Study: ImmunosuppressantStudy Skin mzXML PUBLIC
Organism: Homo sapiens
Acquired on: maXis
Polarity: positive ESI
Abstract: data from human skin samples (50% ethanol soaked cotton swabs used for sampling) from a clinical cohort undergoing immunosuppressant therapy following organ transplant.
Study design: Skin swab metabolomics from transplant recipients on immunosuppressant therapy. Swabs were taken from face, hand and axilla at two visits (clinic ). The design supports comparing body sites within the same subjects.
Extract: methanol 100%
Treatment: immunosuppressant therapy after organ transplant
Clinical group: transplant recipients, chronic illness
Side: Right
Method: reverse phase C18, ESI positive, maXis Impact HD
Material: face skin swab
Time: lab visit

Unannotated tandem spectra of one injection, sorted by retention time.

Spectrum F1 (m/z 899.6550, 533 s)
173.1538/100%
231.1948/59%
115.1111/50%
117.0935/45%
897.6084/37%
897.6597/35%
289.2401/32%
99.0819/31%
895.6581/30%
675.4547/29%
215.1703/28%
175.1343/26%
351.2101/25%
124.0893/25%

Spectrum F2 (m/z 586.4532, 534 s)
411.3622/100%
412.3655/42%
329.2093/20%
301.1414/17%
397.3466/13%
303.1546/12%
413.3648/11%
319.1849/10%
163.1113/8%
305.1771/8%
317.1743/7%
123.0417/6%
175.1103/6%
447.2923/6%

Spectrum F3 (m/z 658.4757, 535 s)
401.2292/100%
402.2330/23%
658.4703/16%
403.2394/9%
656.4532/5%
375.2177/4%
153.0917/4%
655.4529/4%
399.2130/3%
359.2251/3%
243.1433/3%
301.1879/3%
327.1869/3%
111.0816/3%

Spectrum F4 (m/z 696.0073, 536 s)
173.1542/100%
115.1130/44%
231.1968/27%
117.0923/23%
175.1333/20%
371.2411/19%
233.1749/18%
311.2193/18%
487.3207/13%
429.2830/12%
485.3444/11%
174.1572/11%
369.2596/11%
387.2737/10%

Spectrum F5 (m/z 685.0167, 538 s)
173.1540/100%
115.1120/53%
117.0914/52%
401.2273/50%
233.1758/45%
683.4852/45%
403.2473/34%
387.2732/29%
371.2398/27%
545.3591/23%
429.2674/23%
231.1954/20%
311.2200/20%
445.3134/20%

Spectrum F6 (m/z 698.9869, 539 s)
698.9875/100%
173.1538/10%
115.1130/5%
231.1955/4%
311.2191/3%
429.2819/3%
371.2417/3%
369.2620/2%
185.1363/2%
117.0923/2%
445.3098/2%
387.2719/2%
427.3028/1%
679.4563/1%

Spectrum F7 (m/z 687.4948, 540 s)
173.1540/100%
685.4993/75%
401.2294/57%
175.1344/53%
429.2720/53%
115.1136/43%
687.5032/40%
117.0933/34%
231.1957/29%
369.2613/29%
402.2341/28%
487.3225/27%
174.1566/24%
361.2345/22%

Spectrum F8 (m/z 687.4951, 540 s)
173.1542/100%
401.2286/56%
685.5023/35%
115.1133/34%
429.2656/33%
117.0927/26%
231.1946/26%
371.2361/25%
685.4375/24%
402.2311/18%
233.1748/17%
403.2372/17%
430.2620/17%
387.2679/16%

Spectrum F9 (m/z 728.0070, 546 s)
728.0087/100%
173.1535/15%
725.5847/6%
369.2603/5%
231.1962/5%
115.1137/5%
429.2834/4%
117.0919/4%
371.2408/4%
469.2928/3%
262.2539/3%
313.1976/3%
487.3230/3%
427.3016/3%

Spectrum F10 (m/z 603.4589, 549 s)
319.1888/100%
603.4579/35%
320.1908/13%
601.4447/9%
317.1735/7%
345.2016/5%
601.5309/5%
289.1883/5%
209.0647/5%
444.3543/4%
173.1525/4%
347.2195/4%
179.1040/4%
433.2509/3%

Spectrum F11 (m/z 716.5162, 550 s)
173.1549/100%
115.1129/32%
283.2644/30%
487.3315/26%
645.4415/25%
231.1953/24%
713.5256/24%
233.1739/22%
117.0921/16%
716.5059/16%
429.2840/16%
175.1337/15%
255.1583/15%
174.1588/13%

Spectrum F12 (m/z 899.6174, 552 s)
87.0451/100%
203.1279/63%
115.0748/39%
117.0926/37%
261.1734/37%
896.6568/34%
897.6453/32%
175.1328/30%
229.1420/27%
359.2224/24%
301.1913/22%
341.1874/22%
291.2262/21%
311.2224/20%

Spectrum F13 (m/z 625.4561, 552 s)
622.0285/100%
623.4595/35%
211.0927/27%
623.0298/26%
117.0929/18%
469.3655/17%
540.0037/17%
437.2150/12%
343.1903/10%
429.2748/9%
313.1952/9%
125.9910/8%
315.1569/8%
369.2396/8%

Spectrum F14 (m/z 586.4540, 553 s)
301.1766/100%
303.1911/47%
331.2253/28%
302.1785/18%
209.1140/16%
167.1074/13%
303.1632/13%
275.1266/12%
291.1550/12%
337.1459/11%
273.1084/11%
255.0228/10%
142.0763/10%
233.0313/10%

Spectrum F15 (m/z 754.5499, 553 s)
227.2018/100%
173.1528/92%
751.6072/76%
752.6094/56%
233.1751/43%
115.1147/36%
117.0908/30%
543.3865/28%
737.5236/20%
429.2798/19%
174.1544/19%
231.1996/18%
175.1329/16%
175.1612/15%

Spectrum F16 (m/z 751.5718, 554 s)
173.1532/100%
227.2001/73%
175.1331/31%
231.1962/27%
233.1742/26%
371.2403/19%
115.1136/18%
117.0912/18%
749.5322/16%
191.1655/14%
545.3564/14%
601.4172/13%
289.2384/13%
659.4744/12%

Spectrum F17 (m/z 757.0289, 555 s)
757.0300/100%
173.1559/21%
115.1127/6%
371.2375/6%
117.0929/6%
255.1566/5%
311.2190/5%
231.1954/4%
369.2592/4%
429.2838/4%
227.1988/4%
503.3558/4%
174.1582/4%
427.3008/3%

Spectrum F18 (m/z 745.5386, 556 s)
309.2798/100%
173.1547/41%
117.0924/20%
310.2818/17%
743.5376/17%
401.2325/15%
487.2982/12%
115.1103/12%
485.2823/11%
742.5500/10%
419.2410/10%
487.3317/8%
175.1315/8%
402.2308/8%

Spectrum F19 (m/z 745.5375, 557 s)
309.2788/100%
173.1546/42%
117.0912/23%
310.2807/22%
743.5429/21%
742.5538/15%
231.1991/14%
401.2294/13%
402.2388/10%
234.1762/9%
486.2855/9%
429.2852/9%
311.2202/8%
487.2951/8%

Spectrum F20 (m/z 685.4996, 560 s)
401.2287/100%
685.4973/59%
682.5619/24%
402.2313/23%
683.4901/15%
683.5740/12%
403.2440/12%
399.2086/11%
225.0420/8%
377.1926/8%
249.1110/8%
429.2596/8%
431.2751/7%
375.2249/7%

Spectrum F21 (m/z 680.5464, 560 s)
284.2670/100%
283.2636/85%
279.1563/77%
385.2325/76%
677.5330/74%
93.0710/66%
139.0777/64%
205.1198/64%
361.2361/62%
101.0572/60%
267.1285/60%
607.3851/59%
401.2267/58%
495.2627/58%

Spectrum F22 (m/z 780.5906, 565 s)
173.1552/100%
231.1970/46%
175.1328/43%
115.1131/41%
429.2811/33%
117.0938/27%
174.1580/24%
233.1755/19%
115.0749/16%
777.5806/15%
387.2720/14%
157.1262/13%
405.3177/12%
289.2337/12%

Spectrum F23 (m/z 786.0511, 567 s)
786.0506/100%
173.1543/20%
115.1143/9%
231.1973/7%
369.2606/5%
289.2376/4%
429.2833/4%
387.2706/4%
737.4924/4%
371.2408/3%
501.2796/3%
214.1560/3%
174.1564/3%
117.0926/3%

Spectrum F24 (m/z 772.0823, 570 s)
173.1548/100%
262.2530/52%
769.5654/44%
233.1735/38%
115.1133/36%
175.1301/31%
117.0929/28%
485.2826/27%
231.1971/25%
487.3095/23%
572.5392/18%
166.0931/16%
159.1388/16%
429.2657/15%

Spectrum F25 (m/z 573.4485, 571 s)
233.1152/100%
573.4454/32%
227.2006/29%
291.1904/28%
263.1604/19%
234.1189/18%
335.1526/9%
261.1468/8%
291.1571/7%
571.4297/7%
571.5162/6%
287.1613/5%
292.1993/5%
443.3551/5%

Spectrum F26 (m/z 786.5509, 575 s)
783.5560/100%
786.5596/94%
501.2801/56%
784.2026/46%
503.2864/38%
421.3361/31%
291.1608/31%
389.1926/29%
784.5518/29%
784.7292/28%
401.2126/27%
784.5891/27%
403.2386/25%
371.2532/25%

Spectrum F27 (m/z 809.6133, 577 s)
173.1549/100%
231.1948/49%
117.0923/39%
115.1125/39%
227.1997/32%
175.1344/28%
283.2644/27%
233.1767/25%
429.2800/23%
291.2192/17%
487.3169/17%
255.2289/17%
115.0771/16%
543.3849/16%

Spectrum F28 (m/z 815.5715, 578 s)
815.5718/100%
173.1546/25%
813.5953/20%
115.1140/11%
311.2209/11%
231.1925/10%
371.2394/9%
429.2826/9%
117.0923/6%
174.1566/6%
330.2291/6%
370.2569/6%
812.6125/6%
116.1158/5%

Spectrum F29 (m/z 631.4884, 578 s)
319.1878/100%
283.2634/54%
320.1924/40%
375.2482/17%
321.1871/14%
345.2070/14%
241.2186/11%
329.1585/11%
628.5079/11%
344.2281/10%
151.0851/10%
561.4455/10%
271.1714/9%
562.4518/9%

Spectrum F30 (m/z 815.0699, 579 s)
815.0696/100%
173.1539/22%
231.1946/11%
115.1132/9%
117.0917/8%
429.2834/7%
371.2386/7%
214.1551/6%
174.1578/6%
369.2575/5%
289.2393/5%
347.2818/5%
543.3817/4%
485.3409/4%
